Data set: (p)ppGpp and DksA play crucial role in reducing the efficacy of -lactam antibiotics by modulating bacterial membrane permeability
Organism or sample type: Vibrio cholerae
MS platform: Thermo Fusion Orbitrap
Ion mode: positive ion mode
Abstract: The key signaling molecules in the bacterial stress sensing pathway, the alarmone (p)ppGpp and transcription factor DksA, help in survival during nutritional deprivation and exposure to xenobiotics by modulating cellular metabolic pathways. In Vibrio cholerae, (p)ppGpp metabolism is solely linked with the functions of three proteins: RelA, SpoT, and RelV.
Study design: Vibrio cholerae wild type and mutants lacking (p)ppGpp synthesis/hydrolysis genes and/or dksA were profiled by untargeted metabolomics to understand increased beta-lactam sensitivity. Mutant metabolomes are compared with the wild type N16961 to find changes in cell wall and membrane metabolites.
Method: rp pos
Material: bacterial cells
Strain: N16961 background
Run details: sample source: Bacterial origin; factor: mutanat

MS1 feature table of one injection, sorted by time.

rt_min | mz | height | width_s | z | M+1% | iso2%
9.59 | 140.032 | 1.1e4 | 20 | - | - | -
9.59 | 496.421 | 1.1e4 | 9 | - | - | -
9.59 | 540.447 | 1.0e4 | 9 | - | - | -
9.59 | 208.154 | 9.0e3 | 44 | - | - | -
9.59 | 237.221 | 6.6e3 | 14 | - | - | -
9.62 | 267.156 | 3.6e4 | 7 | - | - | -
9.62 | 407.302 | 3.6e4 | 11 | - | - | -
9.62 | 393.297 | 3.3e4 | 14 | - | - | -
9.62 | 325.271 | 2.5e4 | 12 | - | - | -
9.62 | 478.368 | 2.1e4 | 21 | 1 | 42 | -
9.62 | 293.136 | 2.1e4 | 9 | - | - | -
9.62 | 259.130 | 1.8e4 | 7 | - | - | -
9.62 | 249.149 | 1.7e4 | 20 | - | - | -
9.62 | 457.350 | 1.7e4 | 14 | - | - | -
9.62 | 141.091 | 1.5e4 | 73 | - | - | -
9.62 | 303.289 | 1.3e4 | 12 | - | - | -
9.65 | 162.991 | 1.9e4 | 11 | - | - | -
9.68 | 488.301 | 2.9e4 | 5 | - | - | -
9.68 | 237.149 | 2.6e4 | 5 | - | - | -
9.68 | 189.127 | 1.6e4 | 23 | - | - | -
9.68 | 243.196 | 9.6e3 | 16 | - | - | -
9.68 | 357.300 | 9.6e3 | 9 | - | - | -
9.70 | 299.162 | 2.5e4 | 12 | - | - | -
9.70 | 207.138 | 1.7e4 | 12 | - | - | -
9.70 | 251.162 | 1.2e4 | 23 | - | - | -
9.70 | 162.974 | 1.0e4 | 128 | - | - | -
9.73 | 413.324 | 1.6e4 | 12 | - | - | -
9.73 | 739.450 | 1.1e4 | 32 | - | - | -
9.76 | 237.146 | 2.3e4 | 11 | - | - | -
9.76 | 704.486 | 1.9e4 | 27 | - | - | -
9.76 | 162.991 | 1.8e4 | 12 | - | - | -
9.76 | 270.279 | 1.6e4 | 16 | - | - | -
9.76 | 823.483 | 1.4e4 | 39 | - | - | -
9.76 | 253.180 | 1.3e4 | 12 | - | - | -
9.76 | 451.339 | 1.2e4 | 11 | - | - | -
9.76 | 197.115 | 8.3e3 | 23 | - | - | -
9.76 | 148.976 | 7.4e3 | 16 | - | - | -
9.79 | 213.125 | 2.5e4 | 7 | - | - | -
9.79 | 806.418 | 1.7e4 | 41 | - | - | -
9.79 | 487.297 | 1.5e4 | 20 | - | - | -
9.79 | 175.985 | 1.1e4 | 62 | - | - | -
9.79 | 378.741 | 7.9e3 | 12 | - | - | -
9.82 | 556.530 | 2.4e4 | 27 | - | - | -
9.82 | 314.305 | 2.2e4 | 7 | - | - | -
9.82 | 187.112 | 1.7e4 | 21 | - | - | -
9.82 | 583.256 | 1.4e4 | 9 | - | - | -
9.82 | 763.449 | 1.3e4 | 37 | - | - | -
9.82 | 199.094 | 1.1e4 | 73 | - | - | -
9.82 | 202.033 | 9.8e3 | 44 | - | - | -
9.85 | 712.512 | 2.5e4 | 52 | - | - | -
9.85 | 845.464 | 1.2e4 | 32 | - | - | -
9.85 | 818.445 | 1.0e4 | 21 | - | - | -
9.85 | 148.976 | 1.0e4 | 34 | - | - | -
9.88 | 253.141 | 2.7e4 | 12 | - | - | -
9.88 | 223.206 | 1.3e4 | 53 | - | - | -
9.88 | 107.070 | 1.2e4 | 71 | - | - | -
9.88 | 784.497 | 1.1e4 | 32 | 1 | 64 | -
9.88 | 329.172 | 1.1e4 | 7 | - | - | -
9.88 | 81.017 | 9.1e3 | 30 | - | - | -
9.91 | 715.452 | 3.1e4 | 75 | - | - | -
9.91 | 367.209 | 2.1e4 | 11 | - | - | -
9.91 | 790.446 | 1.1e4 | 28 | - | - | -
9.91 | 131.961 | 1.1e4 | 126 | - | - | -
9.91 | 828.401 | 9.3e3 | 27 | - | - | -
9.91 | 225.184 | 8.9e3 | 14 | - | - | -
9.91 | 807.422 | 8.5e3 | 23 | - | - | -
9.94 | 265.177 | 3.4e4 | 7 | - | - | -
9.94 | 284.228 | 3.3e4 | 84 | - | - | -
9.94 | 293.209 | 2.2e4 | 9 | - | - | -
9.94 | 693.470 | 2.0e4 | 48 | - | - | -
9.94 | 800.475 | 1.4e4 | 37 | - | - | -
9.94 | 367.282 | 1.4e4 | 16 | - | - | -
9.94 | 320.316 | 1.2e4 | 45 | - | - | -
9.94 | 754.479 | 1.0e4 | 27 | - | - | -
9.97 | 209.154 | 2.8e4 | 11 | - | - | -
9.97 | 289.141 | 2.7e4 | 9 | - | - | -
9.97 | 534.486 | 2.4e4 | 23 | 1 | 31 | -
9.97 | 331.188 | 2.0e4 | 7 | - | - | -
9.97 | 325.271 | 1.7e4 | 11 | - | - | -
9.97 | 374.327 | 1.4e4 | 11 | - | - | -
9.97 | 357.300 | 1.1e4 | 9 | - | - | -
9.97 | 335.220 | 1.1e4 | 39 | - | - | -
9.97 | 191.179 | 1.0e4 | 11 | - | - | -
9.97 | 203.107 | 9.6e3 | 20 | - | - | -
10.00 | 370.251 | 3.9e4 | 41 | - | - | -
10.00 | 299.162 | 3.7e4 | 11 | - | - | -
10.00 | 247.169 | 2.0e4 | 14 | - | - | -
10.00 | 727.507 | 1.3e4 | 25 | - | - | -
10.00 | 617.933 | 1.0e4 | 12 | - | - | -
10.03 | 291.195 | 3.8e4 | 16 | - | - | -
10.03 | 150.113 | 3.5e4 | 109 | - | - | -
10.03 | 376.306 | 2.2e4 | 7 | - | - | -
10.03 | 369.298 | 2.2e4 | 7 | - | - | -
10.03 | 307.191 | 1.3e4 | 39 | - | - | -
10.03 | 105.040 | 1.0e4 | 11 | - | - | -
10.03 | 229.180 | 8.9e3 | 27 | - | - | -
10.06 | 386.226 | 3.3e4 | 41 | - | - | -
10.06 | 735.496 | 2.4e4 | 23 | - | - | -
10.06 | 413.324 | 2.1e4 | 7 | - | - | -
10.06 | 457.350 | 2.0e4 | 7 | - | - | -
10.06 | 162.991 | 1.9e4 | 16 | - | - | -
10.06 | 496.421 | 1.8e4 | 7 | - | - | -
10.06 | 710.497 | 1.4e4 | 64 | - | - | -
10.06 | 321.206 | 1.3e4 | 39 | - | - | -
10.06 | 343.188 | 1.2e4 | 18 | - | - | -
10.06 | 695.463 | 1.2e4 | 45 | - | - | -
10.06 | 94.065 | 1.2e4 | 87 | - | - | -
10.06 | 341.266 | 9.6e3 | 45 | - | - | -
10.06 | 120.981 | 9.2e3 | 12 | - | - | -
10.06 | 351.091 | 7.4e3 | 11 | - | - | -
10.09 | 275.201 | 3.1e4 | 32 | - | - | -
10.09 | 745.500 | 2.3e4 | 57 | - | - | -
10.09 | 720.490 | 2.2e4 | 61 | - | - | -
10.09 | 816.447 | 2.0e4 | 41 | - | - | -
10.09 | 595.920 | 1.9e4 | 11 | - | - | -
10.09 | 312.197 | 1.7e4 | 36 | - | - | -
10.09 | 768.552 | 1.3e4 | 43 | - | - | -
10.09 | 191.972 | 1.1e4 | 48 | - | - | -
10.09 | 791.481 | 9.9e3 | 14 | - | - | -
10.09 | 140.953 | 7.8e3 | 12 | - | - | -
10.12 | 269.211 | 3.2e4 | 12 | - | - | -
10.12 | 233.154 | 2.9e4 | 9 | - | - | -
10.12 | 573.907 | 1.9e4 | 16 | 2 | 62 | -
10.12 | 279.232 | 1.8e4 | 45 | - | - | -
10.12 | 259.206 | 1.5e4 | 16 | - | - | -
10.12 | 723.518 | 1.3e4 | 37 | - | - | -
10.12 | 656.426 | 1.1e4 | 7 | - | - | -
10.12 | 257.136 | 1.1e4 | 103 | - | - | -
10.12 | 251.201 | 1.0e4 | 29 | - | - | -
10.15 | 735.998 | 2.3e4 | 27 | 1 | 55 | -
10.15 | 259.190 | 2.3e4 | 14 | - | - | -
10.15 | 273.185 | 1.5e4 | 27 | - | - | -
10.15 | 728.511 | 8.9e3 | 18 | - | - | -
10.18 | 551.504 | 3.7e4 | 55 | 1 | 41 | -
10.18 | 265.177 | 3.5e4 | 9 | - | - | -
10.18 | 320.292 | 2.8e4 | 9 | - | - | -
10.18 | 372.728 | 1.2e4 | 23 | - | - | -
10.18 | 540.535 | 1.2e4 | 53 | - | - | -
10.21 | 388.342 | 3.9e4 | 7 | - | - | -
10.21 | 300.290 | 3.3e4 | 7 | - | - | -
10.21 | 551.894 | 2.2e4 | 18 | 2 | 78 | -
10.21 | 513.319 | 2.0e4 | 9 | - | - | -
10.21 | 434.361 | 1.7e4 | 12 | - | - | -
10.21 | 272.204 | 1.6e4 | 39 | - | - | -
10.21 | 317.211 | 1.5e4 | 37 | - | - | -
10.21 | 261.185 | 1.5e4 | 14 | - | - | -
10.21 | 554.372 | 1.4e4 | 11 | - | - | -
10.21 | 713.516 | 1.4e4 | 46 | - | - | -
10.21 | 214.217 | 1.3e4 | 11 | - | - | -
10.21 | 535.301 | 1.3e4 | 9 | - | - | -
10.21 | 127.075 | 1.0e4 | 11 | - | - | -
10.21 | 485.287 | 8.5e3 | 14 | - | - | -
10.24 | 181.050 | 3.5e4 | 7 | - | - | -
10.24 | 363.112 | 3.2e4 | 7 | - | - | -
10.24 | 527.403 | 1.1e4 | 7 | - | - | -
10.27 | 307.227 | 1.4e4 | 16 | - | - | -
10.27 | 605.551 | 1.2e4 | 66 | - | - | -
10.27 | 144.138 | 9.8e3 | 50 | - | - | -
10.30 | 728.483 | 3.2e4 | 25 | 1 | 44 | -
10.30 | 529.881 | 2.9e4 | 14 | - | - | -
10.30 | 315.195 | 2.8e4 | 16 | - | - | -
10.30 | 195.174 | 2.8e4 | 9 | - | - | -
10.30 | 289.216 | 2.5e4 | 12 | - | - | -
10.30 | 441.373 | 2.0e4 | 11 | - | - | -
10.30 | 389.112 | 1.9e4 | 11 | - | - | -
10.30 | 411.094 | 1.9e4 | 12 | - | - | -
10.30 | 532.358 | 1.7e4 | 9 | - | - | -
10.30 | 285.185 | 1.5e4 | 28 | - | - | -
10.30 | 275.237 | 1.4e4 | 14 | - | - | -
10.30 | 746.502 | 1.2e4 | 53 | - | - | -
10.30 | 484.275 | 8.5e3 | 11 | - | - | -
10.33 | 673.480 | 3.5e4 | 48 | 1 | 35 | -
10.33 | 417.139 | 3.3e4 | 9 | - | - | -
10.33 | 256.300 | 3.0e4 | 7 | - | - | -
10.33 | 507.868 | 2.6e4 | 12 | 2 | 66 | -
10.33 | 375.287 | 2.3e4 | 7 | - | - | -
10.33 | 750.537 | 2.0e4 | 66 | - | - | -
10.33 | 247.227 | 1.5e4 | 14 | - | - | -
10.33 | 539.262 | 1.2e4 | 9 | - | - | -
10.33 | 75.044 | 1.0e4 | 32 | - | - | -
10.33 | 155.030 | 9.8e3 | 18 | - | - | -
10.33 | 209.190 | 9.4e3 | 18 | - | - | -
10.33 | 683.463 | 8.8e3 | 9 | - | - | -
10.36 | 475.297 | 3.8e4 | 14 | - | - | -
10.36 | 357.261 | 3.7e4 | 7 | - | - | -
10.36 | 401.167 | 3.1e4 | 11 | - | - | -
10.36 | 313.235 | 3.0e4 | 9 | - | - | -
10.36 | 408.309 | 2.6e4 | 7 | - | - | -
10.36 | 253.216 | 2.4e4 | 20 | - | - | -
10.36 | 510.345 | 2.4e4 | 9 | - | - | -
10.36 | 495.441 | 2.3e4 | 36 | - | - | -
10.36 | 465.391 | 2.2e4 | 21 | - | - | -
10.36 | 775.549 | 1.5e4 | 80 | - | - | -
10.36 | 799.547 | 1.3e4 | 41 | - | - | -
10.36 | 505.390 | 1.2e4 | 7 | - | - | -
10.36 | 352.306 | 1.2e4 | 12 | - | - | -
10.36 | 597.602 | 9.8e3 | 39 | - | - | -
10.36 | 560.471 | 8.3e3 | 23 | - | - | -
10.39 | 401.288 | 3.8e4 | 9 | - | - | -
10.39 | 484.385 | 3.6e4 | 7 | - | - | -
